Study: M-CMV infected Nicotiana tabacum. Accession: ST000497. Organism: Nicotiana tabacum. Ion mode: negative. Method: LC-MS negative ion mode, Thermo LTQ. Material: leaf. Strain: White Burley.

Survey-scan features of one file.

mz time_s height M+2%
921.4 206 6.8e2 -
243.0 207 4.6e3 -
254.5 207 2.9e3 -
263.1 207 1.7e3 -
569.3 207 1.3e3 -
965.6 207 1.2e3 -
487.3 207 8.5e2 -
619.2 207 8.1e2 -
350.6 207 7.2e2 -
245.0 207 4.5e3 -
709.4 207 1.8e3 -
307.1 207 1.2e3 -
280.7 207 1.1e3 -
532.9 207 9.5e2 -
881.7 207 6.6e2 -
476.7 208 1.5e3 -
518.2 208 1.4e3 -
418.4 208 1.1e3 -
343.3 208 4.0e3 -
221.0 208 3.0e3 -
402.1 208 2.3e3 -
249.1 208 2.3e3 -
477.1 208 1.9e3 -
404.2 208 1.8e3 -
317.4 208 1.6e3 -
457.1 208 1.5e3 -
775.4 208 1.3e3 -
478.1 208 1.2e3 -
539.2 208 9.8e2 -
825.3 208 8.5e2 -
499.3 208 6.9e2 -
803.3 209 1.9e3 -
463.2 209 1.2e3 -
700.6 209 1.1e3 -
387.3 209 9.7e2 -
489.4 209 7.4e2 -
708.3 209 7.0e2 -
389.1 209 6.8e2 -
315.1 209 2.2e3 -
210.1 209 9.4e2 -
316.4 209 7.9e2 -
863.2 209 7.3e2 -
542.4 209 6.8e2 -
519.1 210 4.3e3 -
578.7 210 1.5e3 -
514.3 210 1.3e3 -
463.4 210 1.0e3 -
516.5 210 9.9e2 -
661.4 210 8.4e2 -
433.2 210 7.5e2 -
444.4 210 1.6e3 -
517.3 210 1.2e3 -
577.3 210 8.1e2 -
238.2 210 7.4e2 -
525.3 210 7.4e2 -
612.5 210 7.0e2 -
323.2 210 6.8e2 -
601.0 211 2.2e3 -
549.3 211 2.1e3 -
86.3 211 2.0e3 -
236.3 211 1.6e3 -
295.2 211 1.2e3 -
328.7 211 1.1e3 -
282.6 211 9.6e2 -
287.1 211 8.7e2 -
271.2 211 7.6e2 -
576.6 211 7.5e2 -
468.3 211 7.0e2 -
684.3 211 3.6e3 -
625.3 211 2.8e3 13
273.1 211 1.1e3 -
666.6 211 8.1e2 -
469.3 211 7.6e2 -
365.3 212 1.9e3 -
505.3 212 1.5e3 -
462.5 212 7.0e2 -
687.5 212 6.9e2 -
144.2 212 4.8e3 -
647.0 212 1.8e3 -
456.8 212 1.3e3 -
298.6 212 1.0e3 -
370.9 212 8.4e2 -
681.0 212 7.2e2 -
442.4 213 2.6e3 -
154.1 213 2.3e3 -
449.3 213 1.5e3 -
486.4 213 1.3e3 -
383.1 213 1.2e3 -
321.3 213 1.2e3 -
404.8 213 1.1e3 -
312.9 213 1.0e3 -
335.0 213 8.7e2 -
378.2 213 8.2e2 -
412.2 213 7.3e2 -
884.4 213 2.2e3 -
330.3 213 1.6e3 -
819.3 213 1.4e3 -
328.3 213 9.7e2 -
456.3 213 7.8e2 -
565.0 213 7.7e2 -
633.4 213 7.5e2 -
429.3 214 9.8e2 -
263.1 214 9.2e2 -
835.4 214 8.2e2 -
282.3 214 7.0e2 -
515.5 214 7.0e2 -
280.2 214 6.8e2 -
314.2 214 1.4e3 -
372.8 214 1.2e3 -
334.5 214 9.2e2 -
382.5 214 7.3e2 -
241.1 215 3.4e3 -
178.2 215 2.0e3 -
435.2 215 9.6e2 -
509.5 215 9.4e2 -
388.8 215 9.1e2 -
369.0 215 8.3e2 -
602.6 215 7.5e2 -
598.3 215 7.3e2 -
84.1 215 6.7e2 -
356.2 215 6.7e2 -
585.0 215 3.6e3 -
731.0 215 2.6e3 15
573.3 215 2.4e3 -
507.5 215 1.7e3 -
286.3 215 1.7e3 -
355.2 215 1.4e3 -
643.4 215 9.7e2 -
416.6 215 7.3e2 -
490.4 216 3.7e3 18
215.1 216 3.3e3 -
189.0 216 2.9e3 -
341.2 216 2.8e3 -
518.7 216 2.6e3 -
236.7 216 2.1e3 -
508.4 216 9.4e2 -
644.6 216 8.2e2 -
670.4 216 7.5e2 -
609.5 216 7.9e2 -
535.3 217 3.2e3 -
373.2 217 2.0e3 -
608.6 217 1.2e3 -
461.3 217 1.2e3 -
643.1 217 8.6e2 -
313.3 217 7.6e2 -
470.4 217 7.1e2 -
983.3 217 5.0e3 21
938.2 217 4.2e3 -
835.5 217 3.7e3 -
451.4 217 1.2e3 -
351.0 217 1.0e3 -
616.3 217 9.6e2 -
645.4 217 7.9e2 -
617.3 217 6.7e2 -
327.3 218 1.8e3 -
224.2 218 1.1e3 -
686.3 218 6.9e2 -
394.3 218 1.8e3 -
811.3 218 8.8e2 -
450.5 218 8.4e2 -
559.2 218 8.4e2 -
657.3 219 1.8e3 -
455.7 219 1.7e3 -
331.3 219 1.6e3 -
479.2 219 1.4e3 -
379.1 219 1.3e3 -
675.4 219 1.2e3 -
521.0 219 8.9e2 -
659.4 219 8.2e2 -
513.4 219 8.1e2 -
367.3 219 7.1e2 -
456.7 219 5.1e3 -
228.2 219 4.6e3 -
494.1 219 2.8e3 -
315.2 219 1.6e3 -
371.4 219 1.6e3 -
393.2 219 1.4e3 -
601.1 219 1.3e3 -
458.2 219 1.3e3 -
748.4 219 1.0e3 -
410.2 219 9.0e2 -
474.4 219 9.0e2 -
522.8 219 7.8e2 -
926.2 219 7.0e2 -
493.4 220 1.2e3 -
457.3 220 1.1e3 -
194.1 220 1.0e3 -
866.7 220 9.0e2 -
261.1 220 8.3e2 -
924.0 220 7.4e2 -
390.8 220 7.2e2 -
935.2 220 6.9e2 -
461.4 220 5.3e3 -
895.4 220 5.0e3 18
444.4 220 4.5e3 -
842.7 220 2.3e3 -
471.4 220 2.3e3 -
884.1 220 2.2e3 -
858.1 220 2.2e3 -
859.1 220 2.1e3 -
